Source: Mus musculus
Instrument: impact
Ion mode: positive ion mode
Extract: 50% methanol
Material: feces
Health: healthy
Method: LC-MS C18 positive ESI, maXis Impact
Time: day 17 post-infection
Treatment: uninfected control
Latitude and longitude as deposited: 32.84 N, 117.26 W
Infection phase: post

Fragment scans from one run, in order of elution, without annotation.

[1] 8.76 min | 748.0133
117.095 100
175.137 89
233.178 55
389.253 53
505.337 48
607.369 46
723.452 43
744.845 57
745.179 77
745.520 48

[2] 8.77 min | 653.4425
117.096 100
133.090 43
175.136 60
233.177 43
389.251 61
447.293 70
505.333 59
563.378 43
641.370 43
650.416 42

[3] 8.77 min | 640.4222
117.095 12
133.090 7
175.136 7
389.251 10
447.293 14
505.334 9
563.376 6
637.406 8
638.391 6
640.418 100

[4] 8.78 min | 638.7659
117.096 100
133.090 63
175.136 56
331.211 43
389.252 80
447.297 81
505.338 66
539.298 41
563.377 50
597.348 38

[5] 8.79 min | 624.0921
89.065 38
117.095 100
133.090 63
175.136 59
389.254 79
447.294 72
505.333 60
563.379 38
621.074 38
622.027 58

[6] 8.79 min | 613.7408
117.096 11
175.137 8
389.250 7
447.289 9
505.332 6
610.734 97
611.068 100
611.403 62
611.738 25
612.072 6

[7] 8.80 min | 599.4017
117.096 21
175.137 23
389.252 21
447.296 17
505.332 19
595.328 11
596.057 78
596.394 100
596.723 40
597.060 19

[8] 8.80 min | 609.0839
99.086 42
117.096 100
133.092 44
175.136 81
389.252 64
393.212 46
447.295 66
505.332 61
606.061 58
606.398 71

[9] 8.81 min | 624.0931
117.096 100
133.091 47
389.252 74
437.239 51
447.295 95
505.338 68
563.378 47
611.361 52
621.413 54
622.029 46

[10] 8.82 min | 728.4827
117.096 6
175.136 4
186.128 3
389.218 3
389.248 3
447.292 4
505.301 3
505.336 3
621.391 3
728.482 100

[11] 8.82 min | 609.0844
117.095 100
133.090 55
175.137 57
371.239 43
389.251 76
447.296 92
505.335 68
563.375 48
606.059 44
606.390 42

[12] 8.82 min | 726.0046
117.096 100
175.136 86
186.128 46
233.178 47
447.260 48
447.292 54
505.298 43
505.338 46
563.341 41
679.434 43

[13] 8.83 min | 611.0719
117.096 13
133.090 7
313.201 6
331.212 7
389.252 9
393.213 6
447.294 13
505.334 10
563.374 6
611.070 100

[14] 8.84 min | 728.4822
117.059 3
117.095 6
175.136 4
389.219 3
389.252 5
447.259 4
447.294 3
505.332 3
563.343 4
728.482 100

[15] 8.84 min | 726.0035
117.096 100
175.137 84
233.179 38
389.255 38
447.259 40
447.292 46
621.386 38
679.427 35
699.486 33
722.495 53

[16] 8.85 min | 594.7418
117.095 89
133.091 64
175.136 85
233.180 47
389.251 93
447.294 100
505.335 96
563.373 53
581.355 56
591.720 57

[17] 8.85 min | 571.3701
117.096 12
175.137 6
331.210 7
381.220 6
389.252 14
391.195 5
447.296 13
505.336 8
563.377 7
571.369 100

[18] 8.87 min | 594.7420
117.095 88
175.137 63
313.200 37
349.186 53
389.251 98
407.226 41
447.293 100
505.336 71
563.374 53
581.352 45

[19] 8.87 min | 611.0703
117.095 9
175.138 5
313.200 8
331.212 8
389.254 11
393.213 9
447.293 11
505.333 13
563.377 10
611.069 100

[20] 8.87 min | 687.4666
117.096 91
133.091 94
157.126 75
175.138 100
177.116 62
447.293 64
505.335 60
629.424 75
629.760 70
684.444 68

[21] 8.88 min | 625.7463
117.096 14
133.090 10
175.137 10
389.251 14
447.293 15
505.334 9
563.376 10
623.711 8
624.041 8
625.744 100

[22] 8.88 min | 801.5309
117.095 6
175.136 4
186.129 4
389.253 4
447.295 5
505.336 4
651.394 4
709.438 4
767.477 4
801.529 100

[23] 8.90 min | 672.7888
117.095 7
133.090 7
175.137 8
447.292 5
669.097 5
669.447 18
669.768 6
669.951 9
670.456 100
670.959 76

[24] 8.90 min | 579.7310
117.095 94
175.137 64
177.116 41
233.176 42
313.205 44
331.208 56
389.254 100
447.293 97
505.337 76
563.371 42

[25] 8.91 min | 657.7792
89.065 32
117.096 100
133.090 65
175.138 55
177.117 45
389.251 33
447.289 44
654.761 50
655.095 49
655.422 39

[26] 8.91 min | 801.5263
117.096 6
175.137 6
186.128 4
233.178 3
389.253 4
419.226 4
447.292 4
709.435 4
767.474 3
801.527 100

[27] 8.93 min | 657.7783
89.064 43
99.085 59
117.096 100
133.091 73
144.080 43
175.136 79
389.251 71
447.290 66
505.335 54
654.752 72

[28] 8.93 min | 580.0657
117.095 94
175.137 59
299.142 42
313.201 57
331.211 71
389.251 100
447.292 74
505.334 83
537.320 56
563.373 42

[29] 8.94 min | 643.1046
117.095 100
133.091 62
175.137 56
177.116 47
389.251 49
447.293 70
505.331 43
640.082 63
640.415 80
641.439 42

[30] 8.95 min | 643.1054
117.096 100
133.090 68
175.137 47
177.116 45
389.251 40
447.293 58
505.339 44
563.377 44
640.085 56
640.421 51

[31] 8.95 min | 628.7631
117.096 83
133.091 53
175.137 70
389.252 56
447.294 42
505.330 40
625.406 88
625.742 100
626.073 72
626.415 43

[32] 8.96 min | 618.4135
117.095 28
175.138 32
363.167 17
389.253 24
447.293 24
563.376 17
615.406 100
615.741 95
616.077 62
616.412 29

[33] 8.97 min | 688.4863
117.095 98
157.127 34
175.137 73
233.177 39
389.253 74
447.296 100
505.335 77
563.376 72
621.422 41
679.460 36

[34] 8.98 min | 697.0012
117.095 84
157.126 33
175.137 70
233.178 43
389.253 72
447.294 100
505.337 69
563.379 55
621.419 50
679.462 36

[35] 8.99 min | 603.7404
103.043 15
117.096 44
175.137 28
389.252 37
447.294 39
505.337 27
600.732 100
601.065 77
601.397 58
601.736 21

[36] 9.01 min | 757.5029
117.096 7
175.137 6
186.127 4
233.178 4
389.253 6
447.294 7
505.332 5
563.379 4
737.475 4
757.503 100

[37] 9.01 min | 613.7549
115.081 46
117.095 100
175.137 51
233.179 44
389.248 59
447.292 58
505.333 52
610.736 47
611.396 93
611.894 54

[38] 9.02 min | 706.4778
115.079 19
117.095 49
133.090 43
175.137 28
177.117 25
670.459 21
703.121 27
703.461 29
703.788 25
706.469 100

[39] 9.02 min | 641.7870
117.095 38
175.137 21
389.253 31
447.296 32
505.333 28
563.375 23
621.417 18
639.414 94
639.747 100
640.083 58

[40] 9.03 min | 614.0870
117.095 100
133.091 42
175.137 71
389.252 70
447.293 89
505.334 77
563.374 41
581.350 47
611.392 53
611.889 34

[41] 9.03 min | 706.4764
89.064 35
115.080 34
117.096 65
133.090 53
175.136 58
177.116 41
649.104 34
703.117 33
703.460 46
706.467 100

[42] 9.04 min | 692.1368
117.095 100
133.090 58
175.137 80
233.177 43
389.251 52
447.291 70
505.334 54
688.779 85
689.117 72
689.448 50

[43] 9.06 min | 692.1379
99.086 44
117.095 100
133.090 64
175.137 67
389.252 42
447.294 44
563.376 48
688.444 40
688.782 63
689.117 49

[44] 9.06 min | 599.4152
117.096 77
175.136 60
313.199 37
331.209 38
389.254 69
421.245 36
447.296 100
505.337 82
563.375 47
595.369 42

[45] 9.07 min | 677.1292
115.080 34
117.096 100
133.090 62
157.126 34
175.137 55
177.116 43
673.772 39
674.106 86
674.441 77
674.781 44

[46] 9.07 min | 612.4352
117.095 59
175.137 50
331.211 32
389.251 74
447.291 77
505.334 56
563.373 53
610.063 100
610.397 90
610.732 57

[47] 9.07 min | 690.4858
115.080 22
117.096 59
133.090 28
175.137 40
389.250 22
447.293 27
505.335 28
688.111 82
688.445 100
688.782 67

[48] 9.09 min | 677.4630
87.050 39
89.066 55
99.085 46
115.080 42
117.096 100
133.090 80
175.137 72
177.116 49
505.332 39
674.445 66

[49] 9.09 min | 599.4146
117.096 80
175.136 41
233.176 38
313.202 39
389.253 100
421.244 39
447.294 100
505.335 93
563.378 43
595.372 46

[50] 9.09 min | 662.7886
115.080 51
117.095 76
133.091 75
175.137 68
177.117 54
233.177 48
447.292 42
659.429 79
659.770 100
660.102 52

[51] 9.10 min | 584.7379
117.095 66
175.137 54
313.201 34
331.211 53
377.219 38
389.252 70
447.294 100
448.293 33
505.338 51
563.378 57

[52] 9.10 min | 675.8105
99.085 46
117.095 100
133.090 65
157.127 41
175.137 68
389.252 54
447.293 55
673.435 68
673.770 73
674.105 79

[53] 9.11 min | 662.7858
89.065 56
99.085 48
117.096 100
133.090 72
175.137 65
177.117 53
389.249 54
659.433 61
659.764 53
660.102 56

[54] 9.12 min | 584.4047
117.095 76
175.136 47
313.202 43
377.214 35
389.253 65
447.295 100
505.335 51
563.379 51
581.382 32
582.368 32

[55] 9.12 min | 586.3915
117.095 10
175.137 5
313.202 5
331.211 6
389.252 12
447.294 14
490.314 5
505.335 9
563.378 8
586.391 100

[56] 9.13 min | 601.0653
117.095 11
175.137 9
233.179 6
389.251 18
447.292 17
483.807 6
505.334 14
563.376 8
595.368 6
601.065 100

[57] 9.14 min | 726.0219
117.095 100
175.137 59
389.253 68
447.295 86
505.336 73
563.377 60
621.419 48
679.460 46
722.808 46
723.141 38

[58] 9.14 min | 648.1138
117.096 100
133.090 72
175.137 71
389.251 54
447.296 69
505.335 54
621.416 46
644.757 54
645.093 99
645.424 59

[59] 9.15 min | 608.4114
117.096 90
175.137 70
313.201 37
389.252 84
447.294 100
505.337 53
563.379 46
605.392 68
605.730 53
606.059 37

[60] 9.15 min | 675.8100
117.095 35
175.136 19
389.252 28
447.294 29
505.337 28
563.377 23
621.421 19
673.436 100
673.771 95
674.105 75

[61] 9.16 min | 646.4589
89.065 56
117.096 100
133.090 58
175.137 68
389.252 50
447.293 60
505.336 64
563.375 48
644.084 54
644.757 83

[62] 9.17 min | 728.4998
117.096 6
175.137 5
186.129 3
389.254 7
447.295 8
505.336 7
563.378 6
621.420 5
679.461 4
728.501 100

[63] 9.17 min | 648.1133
117.096 100
133.090 77
175.137 77
177.118 45
389.252 76
393.213 48
447.293 93
505.334 88
563.377 72
645.092 53

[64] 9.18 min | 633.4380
117.096 100
133.091 72
175.136 83
389.252 74
447.293 74
505.333 59
621.419 51
630.081 66
630.417 89
631.911 57

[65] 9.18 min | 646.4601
117.096 100
175.137 77
389.252 65
447.293 92
505.334 59
563.377 51
621.420 49
644.085 64
644.420 65
644.761 58

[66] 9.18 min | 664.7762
117.095 19
175.138 13
389.254 21
433.266 9
447.296 21
505.335 18
563.377 16
611.363 10
621.419 13
664.775 100

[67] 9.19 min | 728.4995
117.096 6
175.137 5
233.179 3
389.253 7
447.295 8
505.336 8
563.377 6
621.419 5
679.461 4
728.500 100

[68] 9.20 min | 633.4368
117.095 100
133.090 58
157.127 39
175.138 47
389.251 64
447.294 88
505.333 65
563.376 50
621.420 45
630.417 38

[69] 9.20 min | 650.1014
117.096 16
175.137 10
313.201 9
389.251 19
393.212 10
447.293 19
505.334 14
563.374 14
621.419 12
650.099 100

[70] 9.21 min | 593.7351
117.095 100
175.137 60
331.212 53
389.253 95
447.294 93
505.336 86
563.378 54
590.727 99
591.058 66
591.386 57

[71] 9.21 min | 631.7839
117.095 87
175.137 67
389.254 89
447.293 100
505.333 87
563.377 70
621.416 56
629.411 69
629.745 79
630.081 68

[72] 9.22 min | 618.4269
117.096 100
133.090 49
175.137 82
313.202 48
389.254 75
447.295 96
505.337 74
563.378 51
615.404 47
615.739 52

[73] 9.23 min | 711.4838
99.086 25
115.080 37
117.095 71
133.090 54
175.138 73
177.117 32
707.790 58
708.127 100
708.461 74
708.793 36

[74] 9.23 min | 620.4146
117.095 12
133.090 7
175.137 8
331.211 5
389.253 13
447.294 11
505.338 10
563.377 8
595.367 5
620.412 100

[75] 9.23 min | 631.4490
117.096 52
175.137 47
233.179 25
389.251 51
447.292 65
505.331 55
563.375 47
621.414 30
629.411 100
629.743 93

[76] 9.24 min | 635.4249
117.096 15
133.090 10
313.201 8
349.186 8
389.249 21
447.291 21
505.331 19
563.375 16
621.419 13
635.421 100

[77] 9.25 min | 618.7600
117.096 94
133.089 44
175.136 60
313.202 44
363.200 44
389.252 95
447.292 100
505.332 77
563.377 64
595.367 54

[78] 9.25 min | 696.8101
99.085 47
115.080 48
117.096 100
133.091 71
157.127 48
175.136 86
177.116 52
693.449 74
693.785 93
694.124 51

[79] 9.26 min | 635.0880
117.095 12
175.136 7
331.207 7
349.187 7
389.253 15
447.289 16
505.331 18
563.373 13
621.416 9
635.087 100

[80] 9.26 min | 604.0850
117.095 85
133.089 43
175.137 81
313.200 51
389.252 100
447.293 97
505.338 73
551.342 47
563.374 57
601.066 58

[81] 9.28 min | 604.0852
117.096 81
133.090 35
175.137 46
331.212 36
389.253 69
432.273 37
435.259 38
447.294 100
505.337 57
563.380 55

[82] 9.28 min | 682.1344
99.085 45
117.095 100
133.090 73
175.137 63
177.116 45
233.180 45
389.250 47
678.780 73
679.115 83
679.447 99

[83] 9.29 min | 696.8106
99.085 48
117.096 100
133.090 55
175.136 64
389.253 45
447.294 42
505.331 49
563.377 39
693.453 49
693.787 56

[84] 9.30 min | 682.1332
99.086 39
115.080 40
117.095 100
133.090 48
157.126 36
175.137 62
447.292 54
678.776 41
679.111 46
679.454 50

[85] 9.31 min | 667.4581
87.049 39
99.085 40
117.095 78
133.090 55
175.137 70
177.116 36
233.177 37
664.103 68
664.436 100
664.776 59

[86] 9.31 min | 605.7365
117.095 10
175.136 5
313.199 5
377.215 4
389.252 11
447.293 13
505.334 10
563.378 7
603.405 5
605.736 100

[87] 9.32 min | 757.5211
117.096 8
175.136 6
389.252 7
447.294 10
505.335 9
563.376 7
621.419 7
679.459 6
737.501 5
757.519 100

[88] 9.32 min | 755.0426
117.095 100
157.126 53
175.137 95
233.178 61
389.252 71
447.294 94
505.335 83
563.376 78
621.419 62
679.461 54

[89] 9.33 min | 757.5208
117.096 8
175.137 6
389.253 8
447.294 10
505.335 9
563.378 8
621.420 7
679.462 6
737.503 5
757.521 100

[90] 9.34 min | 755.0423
117.096 100
175.137 79
233.178 42
389.252 76
447.294 92
505.336 77
563.377 66
621.418 69
679.460 48
737.501 45

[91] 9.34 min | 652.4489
117.095 77
133.090 44
175.136 48
233.178 32
389.251 45
447.291 39
505.332 39
649.428 100
649.764 83
650.099 55

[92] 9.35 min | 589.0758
117.096 65
175.137 43
313.201 44
331.213 39
389.252 89
447.295 100
505.335 73
563.374 44
585.716 82
586.051 63

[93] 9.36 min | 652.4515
117.096 75
133.090 52
175.136 62
389.251 60
447.294 64
505.333 57
563.377 43
621.420 50
649.430 100
649.765 71

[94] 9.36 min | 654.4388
117.096 8
133.091 7
175.137 7
349.187 4
389.252 8
447.295 10
505.334 8
563.376 6
621.416 6
654.437 100

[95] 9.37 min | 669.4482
117.096 13
175.137 10
331.212 7
389.253 14
393.214 9
447.297 17
505.337 14
563.378 14
621.419 12
669.448 100

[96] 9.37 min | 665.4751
117.096 39
175.137 30
389.254 32
393.211 23
447.295 42
505.335 35
563.379 28
621.421 22
663.435 96
663.769 100

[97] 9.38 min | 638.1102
117.096 84
175.137 65
389.255 50
447.295 56
505.337 46
634.754 47
635.089 84
635.419 100
635.664 65
635.913 56

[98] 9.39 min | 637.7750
117.095 100
175.138 63
389.254 58
447.297 69
505.338 58
634.754 67
635.089 59
635.417 81
635.666 76
635.911 56

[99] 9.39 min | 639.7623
117.096 10
133.090 5
175.137 6
389.255 8
447.295 11
505.337 9
563.379 6
621.420 5
637.420 5
639.761 100

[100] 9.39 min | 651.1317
117.095 51
175.137 34
389.252 57
447.293 56
505.333 55
563.376 43
621.417 36
648.758 89
649.092 100
649.428 77

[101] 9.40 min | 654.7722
117.096 13
175.137 9
389.250 19
447.291 23
505.334 18
563.376 15
581.353 7
621.422 11
639.394 9
654.773 100

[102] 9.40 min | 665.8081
117.096 20
175.138 15
389.254 20
447.294 21
505.335 19
621.417 14
640.094 13
663.434 100
663.768 100
664.104 66

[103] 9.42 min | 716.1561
99.085 54
115.080 46
117.096 95
133.091 61
175.137 76
233.177 42
712.465 73
712.804 87
713.135 100
713.472 64

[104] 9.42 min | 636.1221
117.095 71
175.137 60
389.252 66
447.294 78
505.336 62
563.377 52
595.369 40
621.421 34
634.082 80
634.416 100

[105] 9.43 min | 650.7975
117.095 22
175.137 15
389.250 21
447.292 29
505.334 27
563.374 20
621.417 15
625.088 16
648.758 90
649.094 100

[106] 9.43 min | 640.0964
117.096 12
133.090 8
175.137 8
389.252 17
396.244 7
447.294 17
505.336 16
563.378 12
621.422 9
640.094 100

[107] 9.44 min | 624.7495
117.095 9
133.090 6
175.137 8
389.252 11
447.293 12
505.335 8
563.376 8
609.381 6
621.418 6
624.749 100

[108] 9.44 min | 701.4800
99.085 22
115.080 22
117.095 41
133.090 29
175.137 35
698.127 43
698.453 100
698.794 27
698.953 50
699.455 31

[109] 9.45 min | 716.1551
117.096 100
133.090 67
157.126 54
175.136 73
447.294 52
505.334 50
563.376 51
712.466 94
712.798 93
713.136 92

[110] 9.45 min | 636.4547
117.095 28
175.137 26
389.251 34
447.294 35
505.334 26
563.378 23
621.419 19
634.081 92
634.416 100
634.749 71

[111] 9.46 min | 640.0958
117.095 14
175.136 10
389.252 18
425.263 9
447.295 21
483.306 8
505.335 14
563.376 13
621.417 10
640.093 100

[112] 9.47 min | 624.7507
117.095 8
175.136 7
331.212 5
389.253 11
447.295 11
505.335 9
563.377 8
609.385 6
621.419 8
624.750 100

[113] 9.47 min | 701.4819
99.086 33
117.096 66
133.090 44
175.137 56
233.178 35
447.293 34
505.335 36
698.123 53
698.454 100
698.953 52

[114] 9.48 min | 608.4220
117.095 79
175.136 70
233.178 39
389.252 94
447.294 100
449.274 36
505.336 76
563.377 63
565.362 37
605.399 61

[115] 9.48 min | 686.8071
89.065 45
99.085 46
117.095 96
133.090 70
175.137 75
683.447 89
683.785 100
684.119 58
684.453 43
685.213 46

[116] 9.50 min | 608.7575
117.095 74
175.137 47
313.202 34
389.254 79
391.231 32
439.280 38
447.294 100
449.275 35
505.338 70
563.377 59

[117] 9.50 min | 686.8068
117.096 100
133.090 45
157.126 38
175.137 58
233.178 39
447.292 51
563.375 40
683.448 79
683.788 71
684.120 43

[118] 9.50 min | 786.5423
117.096 6
175.137 5
389.253 7
447.295 9
505.336 8
563.378 8
621.419 7
679.461 6
737.502 5
786.542 100
